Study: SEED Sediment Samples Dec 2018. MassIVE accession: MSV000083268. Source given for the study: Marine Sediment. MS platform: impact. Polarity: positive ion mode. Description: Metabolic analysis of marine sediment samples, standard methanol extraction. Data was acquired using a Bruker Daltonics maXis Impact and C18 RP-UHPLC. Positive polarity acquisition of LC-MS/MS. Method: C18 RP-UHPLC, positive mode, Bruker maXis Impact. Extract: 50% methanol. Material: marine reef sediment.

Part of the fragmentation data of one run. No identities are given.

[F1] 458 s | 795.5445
peak mass/charge Int.
1 226.955 0.6
2 795.545 100.0

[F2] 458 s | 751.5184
peak mass/charge Int.
1 751.517 100.0

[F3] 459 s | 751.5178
peak mass/charge Int.
1 751.519 100.0

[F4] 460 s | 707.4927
peak mass/charge Int.
1 707.491 100.0

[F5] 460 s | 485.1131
peak mass/charge Int.
1 158.966 5.2
2 485.112 100.0

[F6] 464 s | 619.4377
peak mass/charge Int.
1 289.943 0.6
2 393.971 1.2
3 413.979 0.6
4 415.974 0.7
5 455.987 1.1
6 475.996 1.1
7 477.990 2.2
8 540.006 5.6
9 558.017 2.2
10 619.439 100.0

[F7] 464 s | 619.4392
peak mass/charge Int.
1 331.953 0.8
2 393.970 1.2
3 415.970 0.6
4 455.987 1.1
5 475.994 1.5
6 477.989 2.2
7 540.005 6.6
8 541.005 0.6
9 558.018 1.9
10 619.439 100.0

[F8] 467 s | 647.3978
peak mass/charge Int.
1 200.950 4.6
2 307.261 1.8
3 647.396 100.0

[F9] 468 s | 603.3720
peak mass/charge Int.
1 128.953 1.6
2 200.954 2.1
3 216.922 1.9
4 226.953 1.1
5 307.257 1.2
6 603.372 100.0

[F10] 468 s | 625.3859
peak mass/charge Int.
1 475.994 3.2
2 477.990 4.4
3 540.006 12.7
4 558.018 3.6
5 622.028 100.0
6 623.032 25.9

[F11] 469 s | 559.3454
peak mass/charge Int.
1 121.100 0.5
2 133.088 1.0
3 158.964 1.8
4 216.923 1.0
5 226.950 0.6
6 307.263 1.2
7 308.273 0.6
8 557.344 0.7
9 559.345 100.0

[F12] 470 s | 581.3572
peak mass/charge Int.
1 158.963 1.8
2 200.953 2.0
3 579.312 1.3
4 581.359 100.0

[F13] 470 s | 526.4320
peak mass/charge Int.
1 95.088 46.7
2 128.955 31.8
3 177.111 30.2
4 307.264 100.0

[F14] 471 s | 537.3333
peak mass/charge Int.
1 80.949 0.8
2 109.100 1.0
3 133.086 1.0
4 200.951 1.0
5 307.263 1.8
6 535.331 0.9
7 537.333 100.0

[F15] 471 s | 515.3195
peak mass/charge Int.
1 81.072 1.1
2 121.099 0.8
3 307.265 1.7
4 308.264 0.6
5 515.318 100.0

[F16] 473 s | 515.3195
peak mass/charge Int.
1 128.958 3.9
2 307.260 2.7
3 515.319 100.0

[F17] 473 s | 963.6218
peak mass/charge Int.
1 158.963 2.0
2 216.926 0.8
3 226.951 2.5
4 294.937 0.6
5 307.261 0.8
6 624.870 0.7
7 963.623 100.0

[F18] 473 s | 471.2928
peak mass/charge Int.
1 80.949 3.9
2 140.067 4.6
3 200.951 3.8
4 471.291 100.0

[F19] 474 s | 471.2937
peak mass/charge Int.
1 251.048 11.5
2 471.293 100.0

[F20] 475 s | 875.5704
peak mass/charge Int.
1 875.571 100.0

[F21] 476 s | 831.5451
peak mass/charge Int.
1 226.951 1.0
2 831.544 100.0

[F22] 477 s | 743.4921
peak mass/charge Int.
1 200.953 0.5
2 743.493 100.0

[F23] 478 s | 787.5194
peak mass/charge Int.
1 158.964 0.7
2 174.954 0.5
3 200.955 0.8
4 226.951 0.9
5 310.929 1.0
6 378.915 0.5
7 787.519 100.0

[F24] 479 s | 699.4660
peak mass/charge Int.
1 699.465 100.0

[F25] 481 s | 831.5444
peak mass/charge Int.
1 216.923 0.6
2 226.953 1.2
3 352.910 0.6
4 831.543 100.0

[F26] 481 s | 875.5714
peak mass/charge Int.
1 200.952 2.9
2 226.948 4.5
3 268.934 1.8
4 294.940 1.8
5 336.925 2.7
6 873.568 2.0
7 875.571 100.0

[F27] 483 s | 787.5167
peak mass/charge Int.
1 158.961 0.9
2 200.952 0.9
3 226.953 0.9
4 242.945 0.7
5 310.928 0.8
6 378.915 0.8
7 787.518 100.0

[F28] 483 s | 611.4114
peak mass/charge Int.
1 64.979 4.1
2 200.951 48.6
3 216.922 7.0
4 226.953 5.7
5 336.927 4.1
6 547.848 4.6
7 577.874 5.1
8 611.414 100.0

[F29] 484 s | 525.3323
peak mass/charge Int.
1 283.265 5.6
2 523.361 68.8
3 525.332 100.0

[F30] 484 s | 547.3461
peak mass/charge Int.
1 216.920 5.1
2 283.272 5.2
3 545.398 11.4
4 547.345 100.0

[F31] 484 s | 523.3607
peak mass/charge Int.
1 200.949 4.4
2 216.921 5.2
3 283.260 13.5
4 284.271 6.6
5 523.360 100.0

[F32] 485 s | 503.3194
peak mass/charge Int.
1 128.955 1.5
2 283.264 3.9
3 501.381 2.0
4 503.318 100.0

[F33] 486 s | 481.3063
peak mass/charge Int.
1 80.949 2.2
2 89.058 2.4
3 128.953 1.8
4 216.924 2.7
5 283.269 5.7
6 479.334 15.7
7 481.306 100.0

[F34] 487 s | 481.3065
peak mass/charge Int.
1 80.948 4.2
2 90.977 7.5
3 283.267 8.1
4 481.304 100.0

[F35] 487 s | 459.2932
peak mass/charge Int.
1 200.198 8.7
2 283.259 13.8
3 456.439 10.9
4 457.347 11.6
5 459.291 100.0

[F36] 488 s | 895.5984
peak mass/charge Int.
1 216.921 0.6
2 226.951 1.4
3 352.898 0.6
4 895.596 100.0

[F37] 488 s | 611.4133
peak mass/charge Int.
1 64.978 3.5
2 200.953 26.5
3 216.923 3.5
4 226.952 3.0
5 336.926 4.5
6 582.363 15.4
7 582.863 7.6
8 611.414 100.0

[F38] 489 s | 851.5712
peak mass/charge Int.
1 158.965 0.5
2 226.952 0.6
3 851.570 100.0

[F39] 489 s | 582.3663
peak mass/charge Int.
1 200.955 1.1
2 309.277 3.2
3 326.373 1.0
4 582.365 100.0

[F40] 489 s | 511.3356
peak mass/charge Int.
1 256.262 8.8
2 511.335 100.0

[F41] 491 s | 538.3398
peak mass/charge Int.
1 200.953 3.8
2 309.279 3.3
3 310.256 0.5
4 310.284 2.0
5 538.340 100.0

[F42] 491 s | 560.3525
peak mass/charge Int.
1 309.280 4.4
2 560.353 100.0

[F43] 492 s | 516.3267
peak mass/charge Int.
1 128.953 1.3
2 284.265 0.7
3 309.280 3.8
4 310.285 1.3
5 516.326 100.0

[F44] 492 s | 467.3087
peak mass/charge Int.
1 128.952 2.8
2 309.282 3.5
3 467.306 100.0

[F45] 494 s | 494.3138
peak mass/charge Int.
1 128.954 3.0
2 158.964 2.8
3 226.949 1.5
4 309.282 1.9
5 494.313 100.0

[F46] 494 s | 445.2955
peak mass/charge Int.
1 128.957 7.1
2 443.339 5.1
3 445.294 100.0

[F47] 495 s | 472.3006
peak mass/charge Int.
1 149.132 6.7
2 200.954 16.2
3 472.301 100.0

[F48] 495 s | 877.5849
peak mass/charge Int.
1 226.951 0.6
2 877.585 100.0

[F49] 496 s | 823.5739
peak mass/charge Int.
1 216.922 0.7
2 226.953 1.1
3 309.277 2.9
4 820.539 0.7
5 823.575 100.0

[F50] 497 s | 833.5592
peak mass/charge Int.
1 833.560 100.0

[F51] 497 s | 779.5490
peak mass/charge Int.
1 309.280 0.6
2 779.549 100.0

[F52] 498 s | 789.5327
peak mass/charge Int.
1 789.533 100.0

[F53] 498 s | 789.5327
peak mass/charge Int.
1 200.952 0.6
2 789.533 100.0

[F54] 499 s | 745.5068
peak mass/charge Int.
1 200.953 0.6
2 745.508 100.0

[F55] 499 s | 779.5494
peak mass/charge Int.
1 174.950 2.1
2 226.951 3.1
3 309.284 3.9
4 368.888 1.7
5 378.913 3.0
6 401.301 14.4
7 402.304 3.5
8 436.878 1.8
9 511.275 3.0
10 779.548 100.0

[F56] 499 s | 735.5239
peak mass/charge Int.
1 309.278 1.1
2 735.523 100.0

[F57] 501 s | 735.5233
peak mass/charge Int.
1 158.965 0.5
2 200.951 2.3
3 216.919 1.1
4 226.953 1.8
5 336.922 0.5
6 401.302 0.7
7 735.523 100.0

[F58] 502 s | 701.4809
peak mass/charge Int.
1 158.962 4.0
2 200.952 3.3
3 216.926 3.6
4 226.953 20.4
5 362.931 2.7
6 644.017 4.8
7 699.452 4.6
8 701.482 100.0

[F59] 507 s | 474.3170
peak mass/charge Int.
1 120.969 6.2
2 171.099 26.6
3 184.887 3.9
4 200.951 17.9
5 251.065 100.0
6 252.067 8.6
7 363.188 43.4
8 365.193 3.6
9 474.313 20.2

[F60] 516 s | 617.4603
peak mass/charge Int.
1 393.970 3.0
2 413.975 2.5
3 415.973 1.6
4 455.986 2.9
5 475.995 2.9
6 477.989 5.6
7 540.005 13.6
8 558.018 4.4
9 583.374 2.1
10 617.460 100.0

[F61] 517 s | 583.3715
peak mass/charge Int.
1 128.953 6.9
2 226.952 4.1
3 312.302 4.0
4 583.375 100.0

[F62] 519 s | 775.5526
peak mass/charge Int.
1 200.953 11.5
2 216.922 5.1
3 226.951 24.7
4 232.912 4.4
5 300.897 6.7
6 310.929 6.1
7 368.885 10.2
8 436.872 6.4
9 773.535 5.5
10 775.556 100.0

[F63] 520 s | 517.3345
peak mass/charge Int.
1 128.955 4.4
2 184.887 6.7
3 515.381 5.7
4 517.334 100.0

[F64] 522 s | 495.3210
peak mass/charge Int.
1 90.980 15.2
2 158.964 25.6
3 184.888 20.0
4 226.951 7.5
5 495.321 100.0

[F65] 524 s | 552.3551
peak mass/charge Int.
1 158.965 5.3
2 200.952 5.0
3 216.924 7.7
4 226.952 6.9
5 550.630 17.7
6 552.353 100.0

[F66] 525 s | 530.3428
peak mass/charge Int.
1 192.917 4.5
2 200.952 25.8
3 226.951 9.8
4 530.341 100.0

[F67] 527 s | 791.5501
peak mass/charge Int.
1 158.966 2.3
2 174.955 1.2
3 200.951 1.5
4 226.953 3.8
5 320.867 2.1
6 789.535 17.0
7 791.552 100.0

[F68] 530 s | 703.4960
peak mass/charge Int.
1 158.965 16.4
2 200.951 9.3
3 226.951 34.7
4 362.853 5.1
5 362.927 7.5
6 363.859 5.1
7 430.839 6.4
8 430.913 4.2
9 701.482 4.6
10 703.497 100.0

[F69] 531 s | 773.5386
peak mass/charge Int.
1 158.962 1.6
2 200.951 3.7
3 226.952 8.0
4 232.916 1.2
5 320.861 1.2
6 336.924 2.1
7 362.925 1.3
8 368.882 1.7
9 771.509 1.4
10 773.540 100.0

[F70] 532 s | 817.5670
peak mass/charge Int.
1 200.950 7.4
2 216.922 8.1
3 226.949 10.4
4 815.549 5.0
5 817.563 100.0

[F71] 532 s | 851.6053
peak mass/charge Int.
1 200.952 1.0
2 242.941 1.5
3 378.919 2.9
4 388.853 0.9
5 446.906 1.2
6 758.445 0.9
7 851.607 100.0

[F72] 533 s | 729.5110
peak mass/charge Int.
1 158.965 1.3
2 200.958 2.1
3 226.950 2.3
4 252.881 2.0
5 320.862 3.8
6 388.853 2.3
7 664.437 1.4
8 729.513 100.0

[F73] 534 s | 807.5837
peak mass/charge Int.
1 158.966 0.9
2 200.952 2.1
3 216.922 0.7
4 226.949 1.0
5 336.927 0.8
6 807.581 100.0

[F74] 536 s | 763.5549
peak mass/charge Int.
1 158.963 2.3
2 200.951 1.9
3 216.921 2.1
4 226.951 6.4
5 352.901 2.2
6 362.861 0.8
7 362.926 1.2
8 763.554 100.0

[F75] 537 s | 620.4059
peak mass/charge Int.
1 331.956 11.7
2 393.970 20.7
3 413.976 12.2
4 415.973 13.8
5 455.985 17.4
6 475.992 20.3
7 477.987 33.5
8 540.007 100.0
9 541.007 13.8
10 558.016 27.2

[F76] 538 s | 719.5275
peak mass/charge Int.
1 174.954 0.6
2 200.951 1.0
3 310.929 0.6
4 378.913 0.6
5 719.527 100.0

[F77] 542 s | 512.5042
peak mass/charge Int.
1 184.888 5.6
2 256.264 100.0
3 257.267 16.7
4 274.275 5.5
5 283.263 71.3
6 284.268 17.7
7 285.266 5.5
8 510.345 34.8
9 510.848 11.0
10 512.506 67.9

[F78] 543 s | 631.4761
peak mass/charge Int.
1 90.977 1.3
2 158.967 2.3
3 159.968 0.7
4 200.952 0.7
5 226.951 3.5
6 294.860 1.0
7 362.853 0.7
8 631.476 100.0

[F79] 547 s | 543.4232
peak mass/charge Int.
1 158.964 0.9
2 200.952 10.3
3 216.920 0.6
4 226.874 0.6
5 226.951 0.6
6 252.876 1.2
7 294.863 0.5
8 311.295 0.5
9 540.537 0.6
10 543.423 100.0

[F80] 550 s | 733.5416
peak mass/charge Int.
1 90.977 5.4
2 158.967 10.6
3 200.954 11.3
4 216.926 4.4
5 226.950 24.5
6 393.302 7.2
7 730.997 4.7
8 733.541 100.0

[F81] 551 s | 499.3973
peak mass/charge Int.
1 90.978 6.9
2 158.964 15.5
3 184.890 4.0
4 186.887 1.0
5 226.950 9.8
6 252.880 1.9
7 497.297 1.0
8 499.398 100.0

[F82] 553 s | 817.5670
peak mass/charge Int.
1 90.974 4.5
2 158.962 4.3
3 174.949 2.6
4 200.953 5.2
5 216.924 6.5
6 218.916 3.8
7 226.950 13.7
8 310.934 3.2
9 410.858 3.9
10 817.564 100.0

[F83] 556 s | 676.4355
peak mass/charge Int.
1 158.964 7.1
2 200.951 100.0
3 216.921 3.6
4 226.955 8.3
5 268.937 3.8
6 336.926 30.8
7 404.910 5.2
8 676.436 60.9

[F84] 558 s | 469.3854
peak mass/charge Int.
1 64.981 4.0
2 200.954 15.0
3 226.956 3.6
4 469.385 100.0

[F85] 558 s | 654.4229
peak mass/charge Int.
1 90.976 3.6
2 158.967 4.2
3 174.951 7.1
4 200.950 8.8
5 226.948 9.8
6 242.947 4.7
7 252.878 4.7
8 320.867 4.3
9 654.423 100.0

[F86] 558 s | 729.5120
peak mass/charge Int.
1 90.980 3.8
2 158.963 8.9
3 216.922 4.1
4 226.951 9.6
5 252.877 8.8
6 320.863 13.8
7 388.852 11.6
8 727.462 6.0
9 727.995 5.7
10 729.514 100.0

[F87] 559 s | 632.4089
peak mass/charge Int.
1 90.977 5.1
2 158.964 4.7
3 200.955 4.0
4 226.877 5.1
5 226.951 16.6
6 227.202 4.5
7 294.866 5.2
8 294.938 1.9
9 430.839 3.1
10 632.409 100.0

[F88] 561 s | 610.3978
peak mass/charge Int.
1 64.980 1.7
2 90.977 1.0
3 158.965 1.6
4 200.952 29.8
5 216.925 1.6
6 226.955 2.1
7 227.203 2.1
8 336.928 4.6
9 610.398 100.0

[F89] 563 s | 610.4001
peak mass/charge Int.
1 64.979 3.4
2 158.964 5.2
3 200.952 100.0
4 226.952 7.3
5 283.264 4.9
6 336.926 13.7
7 610.397 31.4

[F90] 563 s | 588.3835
peak mass/charge Int.
1 158.962 0.8
2 184.890 1.5
3 190.926 0.8
4 216.919 0.6
5 226.949 0.7
6 227.200 1.4
7 252.875 1.3
8 320.870 0.8
9 346.785 0.8
10 588.384 100.0

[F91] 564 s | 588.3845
peak mass/charge Int.
1 158.963 2.0
2 184.888 2.1
3 200.954 3.7
4 216.925 2.6
5 226.953 1.9
6 227.201 4.5
7 250.886 1.8
8 252.876 4.7
9 318.992 1.4
10 588.385 100.0

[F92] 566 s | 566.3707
peak mass/charge Int.
1 90.977 5.4
2 158.964 10.2
3 184.889 1.8
4 200.956 1.2
5 226.874 1.7
6 226.951 24.6
7 227.202 1.2
8 294.867 1.6
9 362.924 1.3
10 566.371 100.0

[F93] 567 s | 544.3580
peak mass/charge Int.
1 158.965 1.4
2 184.890 2.3
3 200.953 6.1
4 216.924 1.8
5 226.879 1.9
6 226.954 1.2
7 227.200 1.1
8 252.874 2.0
9 294.864 2.0
10 544.357 100.0

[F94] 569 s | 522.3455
peak mass/charge Int.
1 90.976 2.3
2 184.887 11.4
3 200.951 3.7
4 226.951 2.6
5 252.875 9.5
6 253.881 2.6
7 320.859 3.9
8 522.344 100.0

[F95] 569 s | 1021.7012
peak mass/charge Int.
1 158.963 0.8
2 200.951 0.9
3 216.923 0.7
4 226.952 2.8
5 227.199 0.7
6 228.203 0.8
7 378.913 0.5
8 1021.700 100.0

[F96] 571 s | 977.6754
peak mass/charge Int.
1 200.952 0.6
2 226.951 1.6
3 362.923 0.6
4 430.916 0.7
5 977.674 100.0

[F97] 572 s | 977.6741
peak mass/charge Int.
1 158.964 1.7
2 200.952 1.9
3 216.922 1.3
4 226.952 10.7
5 294.939 1.1
6 336.925 0.9
7 362.928 1.8
8 430.912 1.9
9 566.886 1.1
10 977.675 100.0

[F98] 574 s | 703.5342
peak mass/charge Int.
1 90.976 9.6
2 158.964 32.2
3 200.954 22.5
4 226.951 100.0
5 232.909 4.8
6 294.940 4.0
7 362.927 12.4
8 430.909 6.8
9 701.392 4.0
10 703.530 40.8

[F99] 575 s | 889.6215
peak mass/charge Int.
1 889.622 100.0

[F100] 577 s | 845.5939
peak mass/charge Int.
1 845.596 100.0

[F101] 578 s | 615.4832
peak mass/charge Int.
1 90.977 3.5
2 158.964 5.5
3 200.953 3.7
4 216.924 11.1
5 226.953 7.3
6 284.815 1.8
7 612.939 2.4
8 613.342 3.2
9 613.419 3.1
10 615.481 100.0

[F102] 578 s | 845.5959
peak mass/charge Int.
1 200.952 0.5
2 845.596 100.0

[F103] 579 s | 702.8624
peak mass/charge Int.
1 90.979 5.6
2 158.963 35.8
3 200.952 13.1
4 226.883 3.4
5 226.951 100.0
6 294.866 7.0
7 294.936 4.1
8 362.925 18.8

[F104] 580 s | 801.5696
peak mass/charge Int.
1 801.570 100.0

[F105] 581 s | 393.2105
peak mass/charge Int.
1 90.978 15.2
2 158.965 9.9
3 184.889 5.3
4 393.210 100.0

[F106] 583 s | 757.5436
peak mass/charge Int.
1 226.952 0.9
2 757.543 100.0

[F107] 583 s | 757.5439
peak mass/charge Int.
1 226.951 1.0
2 757.543 100.0

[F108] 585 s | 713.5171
peak mass/charge Int.
1 200.951 0.7
2 713.518 100.0

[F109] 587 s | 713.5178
peak mass/charge Int.
1 158.965 0.5
2 200.952 0.6
3 216.922 0.6
4 226.951 0.6
5 713.517 100.0

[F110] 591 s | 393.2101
peak mass/charge Int.
1 90.977 11.7
2 158.964 4.7
3 184.884 4.0
4 391.190 4.6
5 393.209 100.0

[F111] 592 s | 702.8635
peak mass/charge Int.
1 90.977 7.1
2 158.964 24.1
3 200.955 6.5
4 216.923 4.1
5 226.951 100.0
6 227.952 6.1
7 362.929 11.9
8 430.911 7.8
9 699.494 7.6
10 699.996 3.8

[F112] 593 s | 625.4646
peak mass/charge Int.
1 158.964 4.0
2 216.923 4.9
3 226.952 7.6
4 477.990 4.4
5 540.005 13.9
6 558.016 3.9
7 622.029 98.0
8 623.032 22.7
9 625.465 100.0

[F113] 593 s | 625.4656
peak mass/charge Int.
1 158.964 4.1
2 216.922 5.0
3 226.951 8.5
4 477.990 4.6
5 540.005 13.6
6 558.016 4.7
7 622.029 100.0
8 623.030 26.0
9 625.466 14.1

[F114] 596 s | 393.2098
peak mass/charge Int.
1 90.975 4.8
2 134.096 3.6
3 158.965 6.8
4 226.954 4.7
5 391.194 3.6
6 391.331 3.5
7 393.209 100.0

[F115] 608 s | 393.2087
peak mass/charge Int.
1 90.978 13.3
2 226.953 2.7
3 393.208 100.0

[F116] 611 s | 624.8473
peak mass/charge Int.
1 158.965 3.9
2 216.922 6.3
3 226.951 8.6
4 477.989 5.0
5 540.006 11.5
6 558.014 3.5
7 622.028 100.0
8 623.030 16.5

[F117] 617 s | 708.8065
peak mass/charge Int.
1 158.964 21.8
2 174.955 10.3
3 200.953 100.0
4 216.923 12.3
5 226.952 31.0
6 232.912 9.2
7 310.930 12.1
8 336.926 26.2
9 446.905 8.9
10 707.175 20.2

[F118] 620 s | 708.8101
peak mass/charge Int.
1 90.977 8.0
2 158.965 18.0
3 200.951 100.0
4 216.923 25.1
5 226.951 49.5
6 310.838 7.9
7 336.926 31.2
8 368.886 7.0
9 430.915 6.8
10 707.165 7.5
